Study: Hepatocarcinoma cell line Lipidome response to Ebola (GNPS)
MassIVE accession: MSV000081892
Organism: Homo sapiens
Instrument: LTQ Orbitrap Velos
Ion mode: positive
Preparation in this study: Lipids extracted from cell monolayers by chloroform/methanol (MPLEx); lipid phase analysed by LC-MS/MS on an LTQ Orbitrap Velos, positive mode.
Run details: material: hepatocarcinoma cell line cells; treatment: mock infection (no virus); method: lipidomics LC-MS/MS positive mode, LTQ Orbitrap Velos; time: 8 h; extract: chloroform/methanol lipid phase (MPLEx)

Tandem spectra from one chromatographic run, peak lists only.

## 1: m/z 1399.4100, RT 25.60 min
1053.4772	4
1126.3618	4
1127.5317	5
1128.4381	11
1311.1410	3
1336.3934	2
1347.9247	3
1348.8599	10
1349.8698	56
1350.5172	100

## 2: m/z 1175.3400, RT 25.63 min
281.2993	43
415.8953	57
429.1292	47
489.9969	31
812.6705	17
896.9376	21
900.8401	21
982.0971	23
999.0397	23
1069.5486	22
1076.8031	26
1086.0674	20
1087.0688	18
1089.9910	24
1114.7097	18
1117.8596	33
1121.0017	36
1122.6918	19
1125.3888	47
1126.4188	33
1128.6290	25
1129.5618	42
1130.8846	20
1131.7815	56
1134.4612	28
1138.7819	45
1142.6261	52
1143.6449	45
1145.3853	42
1146.4498	33
1150.7428	26
1152.7197	28
1156.9192	100
1157.9254	22
1160.5371	21
1163.8025	26

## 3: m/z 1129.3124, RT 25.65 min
147.0657	13
149.0449	90
167.0555	16
207.0322	18
209.0107	8
221.0844	100
222.0852	19
225.0429	77
226.0429	15
239.0943	29
266.9981	17
281.0511	71
282.0509	16
283.0505	16
285.0099	42
286.0090	13
287.0058	9
299.0616	68
300.0611	25
301.0597	14
341.0178	63
342.0172	23
343.0150	18
344.9775	12
355.0700	91
356.0706	27
357.0661	28
359.0288	61
360.0291	23
361.0250	25
400.9849	19
401.9846	8
415.0369	18
416.0390	11
418.9855	8
429.0905	9

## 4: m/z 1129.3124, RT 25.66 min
147.0647	15
149.0446	73
150.0449	10
167.0553	11
207.0313	13
209.0109	8
221.0842	100
222.0846	24
225.0428	69
226.0433	14
239.0947	44
240.0942	6
266.9984	21
267.9987	7
281.0512	78
282.0512	21
283.0339	7
285.0094	49
286.0105	11
299.0615	75
300.0620	18
326.9671	7
341.0173	68
342.0172	23
344.9769	18
355.0699	90
356.0709	37
359.0280	64
360.0290	22
400.9842	17
401.9864	9
415.0370	24
416.0370	13
429.0893	12
430.0883	11
805.4119	6

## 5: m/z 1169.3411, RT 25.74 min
707.7888	9
866.6936	9
887.9391	8
918.8216	9
920.1868	8
926.2541	15
958.9915	11
961.1101	9
987.8555	10
1041.6053	10
1058.2153	22
1072.1025	17
1107.7845	12
1114.0261	100
1114.6315	19
1115.2339	8
1116.7766	18
1121.9622	14
1124.8542	16
1127.6620	22
1128.9637	49
1129.8518	15
1130.8530	13
1132.9885	19
1133.8077	32
1137.5961	17
1138.7267	11
1143.9250	27
1145.7418	31
1148.7495	24
1152.1935	15
1153.0626	58
1153.9447	36
1154.7632	14
1155.7876	10
1159.6925	13

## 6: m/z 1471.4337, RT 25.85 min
831.5359	3
876.9218	3
877.5787	31
878.5183	8
895.6235	3
901.6522	3
979.3842	2
1052.3048	2
1127.3582	2
1189.9708	3
1200.7095	5
1201.4463	10
1215.9050	8
1384.5280	3
1409.1483	5
1415.6744	4
1421.6992	11
1422.8008	39
1423.5823	100
1438.5647	3
1439.4557	2
1444.5988	2
1457.6459	4
1458.8298	5

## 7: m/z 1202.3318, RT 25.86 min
147.0658	9
149.0449	94
167.0549	15
207.0331	17
209.0105	8
221.0844	100
222.0845	17
225.0434	78
226.0428	14
239.0949	41
266.9995	17
281.0513	76
282.0515	25
285.0095	47
286.0104	13
299.0621	81
300.0629	24
326.9649	17
341.0173	61
342.0182	23
344.9759	18
355.0702	76
356.0701	28
359.0284	68
360.0291	22
395.8617	7
400.9821	18
415.0376	26
416.0403	17
418.9960	9
421.2862	7
429.0871	15
430.0862	7
465.7299	7
474.9990	11
655.1285	7

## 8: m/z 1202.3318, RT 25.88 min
147.0650	13
149.0449	86
154.8807	5
167.0551	11
207.0324	12
209.0109	7
221.0844	100
223.8915	5
225.0431	89
239.0947	37
239.7677	4
249.8727	4
265.0227	7
266.9990	15
281.0513	100
285.0097	64
299.0619	84
324.9846	9
326.9654	12
341.0178	82
344.9778	28
355.0702	92
359.0285	78
359.7587	4
400.9838	22
405.2236	4
408.0941	4
415.0368	34
418.9993	6
429.0874	16
464.4835	5
475.0011	10
484.8021	4
878.8727	4
1080.6565	4
1110.9855	4

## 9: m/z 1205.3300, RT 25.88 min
149.0448	100
150.0441	14
167.0553	18
207.0322	15
221.0844	94
222.0845	25
223.0804	17
225.0429	84
226.0432	25
227.0389	16
239.0945	35
240.0958	12
266.9982	12
281.0511	80
282.0513	33
283.0493	22
285.0097	45
286.0096	18
287.0061	15
299.0616	79
300.0614	33
301.0604	22
341.0175	57
342.0169	38
343.0157	29
344.9738	20
355.0706	62
356.0706	42
357.0685	24
359.0283	50
360.0296	32
361.0266	20
400.9856	15
415.0349	21
416.0387	16
429.0860	14

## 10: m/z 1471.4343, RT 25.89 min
535.0497	4
593.2883	3
607.3102	3
621.2209	4
754.4949	3
822.3114	2
847.5492	2
849.5562	4
852.6234	3
863.9656	4
877.6387	15
893.6628	4
894.4517	4
905.6277	2
965.1357	2
1124.7632	3
1186.8942	3
1187.9622	3
1200.2612	5
1294.7487	6
1349.8348	6
1383.1620	5
1400.4999	4
1408.5591	2
1411.2960	5
1417.5647	3
1419.6663	7
1420.7904	17
1421.8507	30
1422.4712	100
1427.8970	2
1431.0035	6
1438.0289	3
1443.9086	5
1452.1565	5
1453.2194	5

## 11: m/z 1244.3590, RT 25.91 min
592.1844	47
800.0040	36
895.6330	46
908.9830	25
1059.0137	42
1111.8579	27
1153.4491	20
1157.1029	23
1186.7960	27
1188.4607	36
1190.8527	100
1193.7487	16
1194.6138	17
1195.4303	18
1201.7889	91
1204.7362	17
1205.5984	24
1222.7115	52
1226.1969	11
1227.2328	71
1233.6528	16
1234.7947	63
1237.7585	38

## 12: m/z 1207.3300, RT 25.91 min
266.2532	7
267.0361	10
268.0674	6
281.1017	48
282.1483	26
283.0200	31
284.0618	19
285.1425	9
299.2565	11
325.1020	9
327.1672	9
341.0718	28
342.0163	31
343.0277	28
344.0900	11
355.1102	60
356.1091	49
357.1267	53
358.1393	26
359.0978	15
360.2502	9
417.1690	9
429.1082	64
430.1606	55
431.1461	100
432.1976	72
433.0424	25
434.0417	8
503.1824	22
504.2329	31
505.1617	48
506.2094	35
507.1990	21
1174.1252	13
1189.5408	18
1190.4934	35

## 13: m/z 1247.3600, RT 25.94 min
385.3802	45
1001.5499	21
1025.1812	51
1026.4366	19
1149.6201	15
1189.0330	77
1189.8138	36
1191.6935	54
1193.4188	16
1199.7045	45
1202.6511	51
1209.5867	11
1210.6188	28
1213.9998	38
1215.6312	40
1216.4457	75
1217.6492	21
1219.3920	31
1221.6304	34
1222.4861	57
1223.7917	24
1225.0212	13
1228.6387	55
1229.3922	55
1230.9000	30
1231.8267	23
1235.6339	20
1239.9889	14
1240.6666	19
1241.7302	100

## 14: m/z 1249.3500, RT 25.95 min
347.0213	17
355.1793	87
430.2307	36
438.6821	33
493.3459	21
637.1580	22
881.8627	23
891.9399	23
897.5535	24
993.3718	31
1063.9435	36
1073.0520	31
1082.0597	24
1109.2974	23
1161.2216	100
1164.1375	23
1175.0002	31
1189.6372	28
1191.6179	20
1199.9836	21
1204.6541	42
1206.8009	51
1207.7041	16
1209.5221	58
1210.6892	47
1212.8481	62
1213.8805	34
1214.9403	30
1215.6334	19
1220.5337	24
1233.3142	69
1234.6942	92
1235.6173	56
1236.6064	19
1237.6440	21
1238.7765	17

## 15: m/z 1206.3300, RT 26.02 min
267.0758	9
269.0517	10
281.0310	55
282.1089	29
283.0738	23
284.1198	8
285.0085	13
299.1924	14
300.0991	7
325.0745	10
326.0131	8
327.0426	13
328.0789	7
341.0590	33
342.0627	22
343.0289	25
355.0219	66
356.0801	53
357.1188	56
358.1298	18
359.0887	13
429.1071	68
430.1199	72
431.1430	100
432.1246	23
433.1053	18
503.2444	40
504.1509	28
505.0959	42
506.1386	23
507.1707	12
1163.7253	7
1172.5951	7
1173.5283	7
1188.5974	8
1189.3590	22

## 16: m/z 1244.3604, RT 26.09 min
322.1372	12
631.6285	9
685.5350	9
886.8949	9
897.0190	13
923.1478	10
955.5189	12
960.7756	11
961.9542	9
1003.1790	14
1004.6100	9
1017.1391	18
1115.2841	9
1140.4415	13
1157.6160	12
1158.2258	9
1173.2882	13
1185.1743	23
1187.4589	14
1188.9918	13
1190.4596	29
1191.4756	21
1193.5690	9
1199.7932	26
1202.7231	14
1208.5222	16
1209.4015	15
1210.0203	10
1214.6890	11
1218.7054	12
1222.4813	15
1225.5953	14
1227.1138	100
1228.1094	65
1230.5181	22
1235.6215	11

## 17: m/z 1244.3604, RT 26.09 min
421.2874	7
605.5309	6
728.5851	6
776.6981	6
850.2562	5
853.5175	9
895.7093	10
909.0823	5
913.7381	6
916.8019	8
1024.1199	7
1089.1825	5
1095.5226	8
1112.1957	7
1159.6516	18
1183.2095	6
1184.0439	10
1187.5558	8
1188.6027	6
1190.4130	19
1192.5535	5
1201.4778	5
1205.5146	10
1208.6022	16
1213.8922	16
1214.6001	5
1216.5402	6
1219.5853	10
1223.7446	8
1226.1469	100
1227.1835	32
1232.6163	5
1233.4849	7
1234.4347	9
1236.6670	10
1240.2072	5

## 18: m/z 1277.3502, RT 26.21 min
147.0658	12
149.0446	77
158.0518	7
167.0548	17
207.0312	15
209.0122	13
221.0842	100
222.0840	11
225.0428	82
226.0428	8
239.0959	24
240.0940	9
260.8503	7
266.9994	19
268.9764	10
281.0513	93
282.0524	19
283.0298	10
285.0093	49
286.0082	10
299.0614	75
300.0628	16
326.9692	9
341.0174	58
342.0194	15
344.9769	22
350.7541	7
355.0708	70
356.0703	31
359.0285	52
360.0293	19
400.9835	13
415.0363	16
416.0393	9
418.9967	9
854.4746	7

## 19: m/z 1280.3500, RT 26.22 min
267.0630	12
267.9865	9
268.9830	10
281.0385	61
282.0599	30
283.1020	28
284.0388	9
295.1490	10
299.0718	13
325.0326	20
326.9947	21
340.9692	42
341.9423	23
343.0880	34
343.9932	14
355.0487	93
356.0896	75
357.0549	100
358.1190	26
359.1812	16
360.1110	10
415.0398	10
416.9756	15
429.0709	91
430.1549	73
431.0830	84
432.0869	34
433.1206	22
503.1913	41
504.1801	40
505.1182	67
506.0839	26
507.1199	9
579.2191	10
1261.9734	9
1263.3113	25

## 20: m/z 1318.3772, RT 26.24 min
621.7542	44
749.9075	77
790.3375	15
1145.6826	11
1240.3313	86
1258.1484	100
1261.7261	18
1269.1079	15
1271.9863	41
1273.0659	48
1276.4625	34
1277.6863	42
1279.8687	29
1288.8374	19
1291.6434	21
1296.6406	30
1299.6450	41
1301.1504	27
1303.5208	49
1307.7883	15

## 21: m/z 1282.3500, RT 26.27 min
281.0847	3
282.0832	3
283.1010	3
284.1180	2
299.1983	2
324.9516	1
325.9420	1
326.9647	3
340.9842	4
342.0753	3
343.0222	3
344.0242	1
344.9536	2
355.1678	7
356.1063	6
357.0327	12
358.0789	3
359.0137	2
360.1356	2
361.0325	2
418.0001	2
429.1224	5
430.2401	6
431.1440	8
432.1448	6
433.0906	5
503.1059	3
504.3912	4
505.3019	4
506.1257	3
507.1008	4
581.1725	1
1248.7275	3
1264.5889	2
1265.4153	4
1282.3322	100

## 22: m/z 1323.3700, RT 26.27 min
356.0883	16
429.0142	23
504.2931	55
721.2885	35
778.8710	42
815.4294	20
870.8688	21
877.0067	22
898.8568	23
975.9570	30
988.3573	20
1059.7072	19
1082.0724	27
1107.2913	42
1121.3118	31
1161.1013	22
1175.3669	48
1193.9585	22
1235.2814	29
1261.3862	42
1263.6390	16
1268.7213	20
1277.5887	26
1278.6411	41
1281.5438	83
1284.6082	52
1291.4402	21
1292.8091	20
1296.5416	34
1297.3711	46
1304.6477	96
1305.5608	100
1308.6385	43
1309.6633	47
1310.7068	26
1316.1661	47

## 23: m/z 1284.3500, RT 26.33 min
152.0293	40
320.1501	39
1057.2671	43
1155.8123	42
1263.4127	40
1268.3026	91
1269.2867	100

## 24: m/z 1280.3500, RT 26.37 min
281.0938	28
282.0850	21
283.0771	16
284.2230	9
300.1220	8
324.8617	13
327.1632	20
341.1087	38
342.1681	29
343.0982	28
344.8020	7
355.1683	100
356.1015	31
357.2054	61
358.1606	20
359.1368	8
360.0138	10
360.9248	8
416.0937	13
429.1691	67
430.2073	30
431.1326	66
432.0837	22
433.1324	13
503.1740	22
504.2043	30
505.2683	27
506.1337	14
998.7156	9
1247.3242	14
1249.6104	14
1262.2761	17
1263.1226	25
1263.7271	7
1267.7125	10
1269.6785	10

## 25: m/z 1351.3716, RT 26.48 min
147.0654	19
149.0449	94
167.0558	17
207.0316	24
209.0116	12
221.0842	99
222.0851	12
225.0430	95
226.0429	10
239.0949	39
240.0950	9
265.0217	9
266.9985	36
281.0510	100
282.0514	24
283.0305	10
284.0335	7
285.0097	65
286.0099	12
299.0617	93
300.0601	20
324.9869	11
326.9668	14
341.0173	70
342.0187	22
344.9762	29
355.0703	75
356.0703	22
359.0285	73
360.0281	27
400.9852	21
401.9767	6
415.0367	28
416.0378	6
418.9927	7
429.0913	9

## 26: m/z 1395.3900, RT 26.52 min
541.2469	35
569.5775	26
750.6796	23
770.7138	31
897.6981	43
1107.6785	19
1131.8701	38
1295.5662	11
1310.3644	14
1332.5631	12
1335.8497	34
1338.0173	48
1340.7155	33
1347.7136	22
1350.3013	39
1356.7465	34
1358.6245	40
1359.6720	25
1367.4535	24
1369.6923	24
1370.5798	44
1374.8683	29
1376.5188	22
1377.4825	41
1378.8862	47
1385.7090	88
1386.5449	100
1387.8496	21

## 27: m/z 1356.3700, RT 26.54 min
281.1071	25
282.2017	25
283.0473	24
283.9903	8
325.1200	9
327.0003	20
327.9862	8
329.0112	11
341.1242	21
342.0904	22
342.9847	36
343.9900	21
345.0414	9
355.1345	56
356.1668	54
357.1016	100
358.1314	34
359.1331	18
361.0931	9
417.0736	16
429.0989	58
430.1063	67
431.1008	69
432.0426	47
433.2159	45
434.1699	8
503.2166	19
504.2358	14
505.2643	48
506.2240	18
507.2186	22
508.2447	10
580.0866	10
1268.1464	7
1322.7151	8
1339.3441	27

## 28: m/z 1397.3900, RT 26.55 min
572.4182	25
774.6746	28
810.7678	32
864.4738	20
896.9054	21
946.0977	20
952.2081	51
995.6582	16
1143.0945	27
1144.9597	19
1222.3448	32
1234.1261	17
1235.2020	35
1309.0558	27
1332.5959	28
1334.6909	22
1336.8446	65
1338.6945	18
1339.6639	27
1340.7688	38
1341.7891	64
1342.5262	31
1347.5496	55
1352.3885	100
1353.7805	27
1355.7551	21
1356.6178	35
1362.3584	27
1367.6230	26
1369.4910	82
1372.8735	33
1373.7179	42
1379.3942	43
1383.0327	18
1385.5616	35
1386.2820	19

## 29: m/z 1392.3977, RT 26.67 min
309.3177	23
543.6932	19
584.6334	18
771.6499	22
789.7549	13
911.1161	31
999.6125	18
1066.9365	21
1074.8517	23
1223.5479	14
1305.0935	23
1308.3678	18
1329.2114	36
1330.4797	15
1332.1084	14
1333.0510	29
1335.3701	42
1336.3353	36
1338.2103	21
1342.5608	22
1345.6260	17
1350.0200	24
1351.7069	19
1354.5380	14
1356.2300	50
1358.5953	19
1359.7076	49
1363.8085	16
1365.7949	16
1367.7762	21
1369.6648	39
1375.2579	100
1376.4650	36
1379.5491	19
1385.4629	17
1387.7771	16

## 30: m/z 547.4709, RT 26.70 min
121.0834	14
123.1567	8
135.0843	22
137.0942	8
149.1128	16
151.0963	4
153.1888	3
163.1089	5
177.1235	4
191.1663	5
209.1709	14
219.1794	28
237.2106	98
237.8389	5
265.2289	20
275.2591	3
283.2569	5
285.2622	4
293.2275	15
295.3451	3
309.3827	4
311.2538	100
313.3361	4
319.3466	3
321.3729	3
339.2984	6
455.4892	2
473.4396	20
491.4431	4
529.4570	5
530.4235	3

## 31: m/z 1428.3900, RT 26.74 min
147.0657	11
149.0448	100
150.0439	12
151.0406	11
167.0554	13
207.0322	15
221.0842	90
222.0855	21
223.0815	13
225.0429	93
226.0422	17
227.0385	15
239.0950	33
266.9990	24
281.0512	62
282.0518	27
283.0489	23
285.0095	51
286.0094	21
287.0075	12
299.0614	64
300.0612	24
301.0597	22
341.0172	41
342.0182	22
343.0159	22
344.9764	15
355.0704	39
356.0694	24
357.0670	29
359.0287	39
360.0296	27
361.0268	26
400.9814	9
401.9795	10
415.0369	14

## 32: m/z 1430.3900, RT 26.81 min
134.0155	70
168.2102	85
189.0718	87
234.7516	93
293.9993	93
410.5042	95
497.3510	94
527.9256	83
615.3474	100
657.7740	79
782.6729	88
875.9548	79
971.8037	98
1326.6993	95

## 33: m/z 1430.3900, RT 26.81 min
325.0550	2
326.0083	3
327.0061	6
329.0297	3
340.9890	6
341.9951	4
342.9698	6
345.0269	2
355.1586	9
356.1002	10
357.0963	13
358.1570	5
359.1527	4
360.1071	2
361.0486	2
414.9807	2
417.1378	3
419.1750	2
429.2037	12
430.0258	11
431.1297	16
432.1434	8
433.1791	5
434.1147	2
503.0540	4
504.1001	5
505.0938	8
506.1092	5
507.1559	2
1394.2021	2
1395.8193	1
1397.0275	3
1411.3927	1
1412.1932	3
1413.2601	2
1430.3970	100

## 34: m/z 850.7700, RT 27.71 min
549.5051	38
550.5488	100
551.5154	82
552.3289	3
575.6002	17
576.5797	57
577.5795	71
578.5698	53
579.5529	55
603.5993	4
604.6400	14
605.6218	14
832.9972	9
833.8436	36

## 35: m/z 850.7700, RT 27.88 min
524.5396	3
525.6166	2
548.6287	4
549.5568	20
550.5685	53
551.5574	60
552.5597	27
553.5671	28
575.6065	12
576.5875	56
577.6011	77
578.5930	82
579.5654	100
604.6296	5
605.6155	6
815.9951	3
833.0582	3
833.9243	22

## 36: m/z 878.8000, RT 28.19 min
550.5819	3
576.5728	4
577.6544	38
578.6546	100
579.5881	71
603.6338	13
604.6414	43
605.6111	38
606.6041	6
607.6129	4
860.8567	8
861.8976	22

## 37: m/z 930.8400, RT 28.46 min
299.3493	2
300.3654	2
317.3561	3
318.3472	3
339.3333	2
577.5920	26
578.5905	55
579.6101	27
580.6794	3
602.5902	3
603.7601	5
604.6318	8
605.6317	12
606.6195	17
607.6329	7
627.6282	5
628.6550	12
629.6529	21
630.6511	38
631.6279	25
632.6356	7
633.6861	4
655.6773	12
656.6622	34
657.6713	22
658.6727	5
659.6698	4
894.9029	13
895.9937	18
912.9686	84
913.9589	100

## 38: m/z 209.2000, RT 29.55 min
139.0467	3
149.0236	100
167.0162	51
191.0794	83

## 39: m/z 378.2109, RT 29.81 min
95.0872	10
97.1115	21
101.1196	9
113.1404	29
115.0981	15
123.0955	12
137.0734	12
139.1223	6
141.0995	11
157.1550	19
159.0344	6
169.1427	10
171.1575	9
195.1173	18
196.1738	7
229.2052	6
231.0960	10
248.1582	15
261.1912	7
262.1451	21
278.9275	7
293.1434	15
316.3599	9
318.1874	58
319.1895	18
320.1407	22
322.1022	13
332.2831	7
334.3419	14
335.2306	10
336.2726	14
342.2008	17
343.0740	7
359.4058	17
360.3075	100
361.1423	91

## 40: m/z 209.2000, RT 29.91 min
139.1767	4
149.0039	100
153.1598	2
167.0595	47
182.2191	6
191.0533	82
